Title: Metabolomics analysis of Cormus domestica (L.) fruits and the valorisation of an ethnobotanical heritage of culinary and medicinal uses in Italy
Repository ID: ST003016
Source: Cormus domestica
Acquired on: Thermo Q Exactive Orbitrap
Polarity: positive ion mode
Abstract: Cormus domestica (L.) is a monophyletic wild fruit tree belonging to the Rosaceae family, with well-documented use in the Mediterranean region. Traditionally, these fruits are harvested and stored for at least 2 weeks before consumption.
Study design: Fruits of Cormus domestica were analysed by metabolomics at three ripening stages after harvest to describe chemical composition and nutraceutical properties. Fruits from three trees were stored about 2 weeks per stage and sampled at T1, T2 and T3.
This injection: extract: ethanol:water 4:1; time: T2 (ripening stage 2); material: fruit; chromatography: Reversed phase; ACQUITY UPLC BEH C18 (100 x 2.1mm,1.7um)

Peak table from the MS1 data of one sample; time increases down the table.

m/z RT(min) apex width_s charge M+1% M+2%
171.0074 1.00 1.2e6 3 - - -
138.9813 1.00 1.2e6 5 - - -
187.9658 1.00 1.2e6 6 - - -
324.0499 1.00 1.2e6 8 - - -
126.9638 1.00 1.2e6 5 - - -
200.0439 1.00 1.1e6 4 - - -
279.0333 1.00 1.0e6 8 - - -
235.0625 1.00 4.2e6 8 - - -
169.0619 1.00 2.1e6 5 - - -
257.0859 1.00 1.8e6 9 - - -
291.0591 1.00 1.6e6 8 1 27 -
243.0566 1.00 1.3e6 8 - - -
203.0911 1.01 3.7e6 11 - - -
289.0621 1.01 3.1e6 8 - - -
213.0880 1.01 2.7e6 6 2 22 -
234.0546 1.01 2.5e6 8 - - -
350.0656 1.01 1.1e6 6 - - -
206.1021 1.01 6.4e6 11 1 10 -
281.0683 1.01 4.1e6 8 - - -
155.5843 1.01 2.7e6 8 - - -
171.0652 1.01 2.3e6 5 - - -
168.0878 1.01 1.4e6 6 - - -
197.9945 1.02 6.1e6 7 - - -
199.9928 1.02 3.0e6 4 - - -
200.0802 1.02 2.9e6 8 - - -
245.0420 1.02 1.3e6 7 - - -
74.0680 1.03 3.2e6 8 - - -
126.0617 1.03 1.4e6 8 - - -
110.0486 1.04 4.5e6 8 - - -
190.0284 1.04 2.3e6 8 - - -
339.1841 1.05 1.1e6 11 - - -
280.0602 1.05 5.3e6 8 - - -
284.1338 1.05 1.9e6 7 - - -
251.1067 1.05 1.7e6 7 - - -
265.0956 1.06 8.5e6 8 1 11 -
119.0540 1.06 5.8e6 8 - - -
283.0683 1.06 1.9e6 8 - - -
191.0751 1.07 1.4e6 9 - - -
147.0938 1.07 1.2e6 8 - - -
183.0778 1.07 1.3e6 4 - - -
159.0500 1.07 1.3e6 10 - - -
190.9998 1.08 4.4e6 10 - - -
312.1650 1.08 1.2e6 9 - - -
338.1806 1.08 6.1e6 12 - - -
175.0275 1.09 9.8e6 9 1 5 -
193.0382 1.09 2.1e6 9 - - -
199.0443 1.09 1.3e6 10 - - -
424.2172 1.09 1.2e6 7 - - -
222.0183 1.09 1.0e6 10 - - -
293.1228 1.09 3.7e6 9 1 15 -
207.0440 1.09 1.4e6 10 - - -
193.0004 1.09 1.2e6 10 - - -
115.0388 1.10 9.8e6 1 - - -
234.1333 1.10 3.0e6 9 - - -
567.2255 1.10 1.6e6 7 - - -
152.0704 1.12 2.5e6 3 - - -
115.0388 1.12 1.0e7 1 - - -
607.2203 1.12 3.7e6 6 - - -
139.0387 1.12 1.5e6 6 - - -
115.0388 1.14 1.0e7 3 - - -
143.0701 1.15 1.5e6 34 - - -
294.1544 1.15 1.4e6 13 - - -
224.1125 1.15 6.3e6 12 1 11 -
124.0755 1.15 1.3e6 7 - - -
152.0704 1.16 3.6e6 3 - - -
252.1438 1.17 2.2e6 14 - - -
164.0915 1.18 1.5e6 11 - - -
231.0173 1.18 1.1e6 6 - - -
115.0388 1.18 1.0e7 2 - - -
399.1257 1.19 1.1e6 5 - - -
333.0788 1.20 1.2e6 19 - - -
115.0388 1.21 1.0e7 2 - - -
115.0388 1.25 1.1e7 2 - - -
130.0497 1.26 2.6e6 12 - - -
212.0526 1.26 1.5e6 11 - - -
141.0544 1.28 3.3e6 43 1 10 -
298.1858 1.28 2.2e6 10 1 13 -
202.1071 1.28 2.1e6 16 - - -
320.1335 1.28 1.4e6 12 - - -
270.1544 1.29 2.0e6 11 1 13 -
253.1279 1.31 2.2e6 17 - - -
291.0838 1.32 1.3e6 12 - - -
115.0388 1.34 1.1e7 3 - - -
289.0318 1.35 1.5e6 15 - - -
188.1279 1.36 2.2e6 19 1 12 -
148.0965 1.37 1.4e6 14 - - -
153.0519 1.37 6.8e6 12 - - -
173.0779 1.37 2.3e6 16 - - -
296.1338 1.37 1.4e6 15 - - -
269.1058 1.37 1.1e6 16 - - -
196.1541 1.37 1.0e6 14 - - -
263.0759 1.41 1.5e6 8 - - -
190.1435 1.41 1.1e6 12 - - -
399.1258 1.41 1.1e6 9 - - -
215.0547 1.41 1.0e7 15 - - -
115.0389 1.41 8.9e6 82 - - -
233.0653 1.41 8.3e6 16 1 11 -
303.0684 1.41 1.2e6 8 - - -
268.1025 1.42 1.1e7 16 - - -
251.0758 1.42 2.2e6 8 1 12 -
206.0445 1.42 1.6e6 81 - - -
325.0891 1.45 3.6e6 7 1 15 -
257.0992 1.49 1.1e6 13 - - -
139.0388 1.52 2.7e6 20 - - -
287.1098 1.52 1.4e6 17 - - -
153.0545 1.52 1.1e6 22 - - -
323.0734 1.53 1.2e6 7 - - -
123.0996 1.55 6.0e6 7 1 4 -
265.0228 1.59 2.1e6 99 - - -
185.0782 1.60 6.6e6 12 - - -
87.0803 1.60 3.5e6 11 - - -
201.1094 1.64 2.2e6 14 1 11 -
317.1204 1.65 3.2e6 20 - - -
232.1176 1.66 1.1e6 11 - - -
245.1357 1.70 1.6e6 23 - - -
121.9660 1.71 2.2e6 8 - - -
280.9954 1.71 1.2e6 85 - - -
123.9642 1.71 1.1e6 1 - - -
144.9821 1.71 1.1e6 45 - - -
262.1647 1.71 1.2e6 12 - - -
245.0993 1.74 2.2e6 15 - - -
159.9689 1.76 1.4e6 101 - - -
399.1258 1.77 1.3e6 7 1 19 -
244.2017 1.79 1.7e6 8 1 15 -
172.9922 1.85 1.7e6 97 - - -
125.0596 1.87 2.4e6 12 1 8 -
183.0626 1.87 7.3e6 11 - - -
149.9608 1.87 2.4e6 100 - - -
144.9973 1.88 1.3e6 99 - - -
159.0129 1.92 3.2e6 103 - - -
136.1119 1.92 3.0e6 14 1 11 -
199.0573 1.92 1.5e6 14 - - -
120.9807 1.94 1.9e6 52 - - -
329.1204 1.97 2.0e6 11 1 15 -
289.1255 1.97 1.7e6 16 1 15 -
120.9806 1.99 1.9e6 6 - - -
225.0729 2.00 1.2e6 12 - - -
138.0912 2.02 7.3e6 10 1 10 -
111.0231 2.03 1.4e6 103 - - -
185.0781 2.09 4.3e6 11 - - -
102.9701 2.13 3.6e6 101 - - -
187.0078 2.18 1.2e6 103 - - -
120.9807 2.20 1.8e6 6 - - -
155.0337 2.23 1.1e6 19 - - -
141.9584 2.27 3.2e6 100 - - -
113.9636 2.27 1.4e6 93 - - -
172.9767 2.28 1.9e6 96 - - -
311.0735 2.29 5.5e6 10 - - -
150.9686 2.29 2.2e6 102 - - -
158.9629 2.29 1.7e6 107 - - -
289.0916 2.31 1.9e6 8 - - -
148.9756 2.33 1.1e6 101 - - -
185.0780 2.35 1.2e6 11 - - -
149.0023 2.41 2.0e6 107 - - -
161.9694 2.42 1.2e6 101 - - -
339.1048 2.45 5.9e6 6 1 15 -
137.0596 2.45 5.3e6 7 1 7 -
334.1493 2.45 1.4e6 5 1 17 -
120.9807 2.47 1.6e6 3 - - -
323.0735 2.49 2.0e6 13 1 16 -
120.9807 2.52 1.6e6 5 - - -
183.0985 2.53 1.3e6 10 - - -
355.0997 2.54 6.2e6 6 1 14 -
171.0651 2.54 2.1e6 8 - - -
146.0598 2.56 1.9e6 7 - - -
181.9869 2.56 1.3e6 239 - - -
119.0188 2.62 1.8e6 108 1 15 -
140.0680 2.62 1.9e6 25 - - -
104.9632 2.62 1.8e6 107 - - -
178.1224 2.62 1.6e6 19 1 13 -
120.9807 2.63 1.5e6 6 - - -
222.1485 2.63 1.8e6 6 1 13 -
242.0996 2.64 6.5e6 9 1 10 -
157.0833 2.64 1.4e6 9 - - -
353.0840 2.65 7.3e6 6 1 16 2
169.0494 2.66 4.2e6 6 1 8 -
348.1286 2.66 3.1e6 6 1 16 -
116.9858 2.66 5.6e6 77 - - -
359.1309 2.71 2.2e6 3 1 15 -
139.0752 2.71 1.7e6 5 - - -
329.1204 2.71 1.1e6 11 - - -
222.1122 2.74 1.3e6 14 - - -
323.1099 2.75 3.2e6 4 1 17 -
120.9806 2.75 1.2e6 1 - - -
273.0943 2.76 2.5e6 6 1 11 -
185.0781 2.76 2.4e6 7 1 8 -
211.0937 2.77 1.7e6 9 1 13 -
120.9807 2.77 1.2e6 3 - - -
231.0836 2.78 1.5e6 6 - - -
303.1049 2.79 1.6e6 3 - - -
163.0306 2.80 1.5e6 4 - - -
135.0439 2.81 8.3e6 2 - - -
206.1385 2.81 1.4e6 3 - - -
454.0187 2.81 1.9e6 11 - - -
226.5465 2.82 1.1e6 7 - - -
217.1043 2.83 4.0e6 10 1 10 -
195.1226 2.83 3.0e6 11 1 10 -
371.0970 2.83 2.3e6 10 - - -
179.0336 2.83 1.9e6 9 - - -
243.1200 2.83 1.6e6 9 - - -
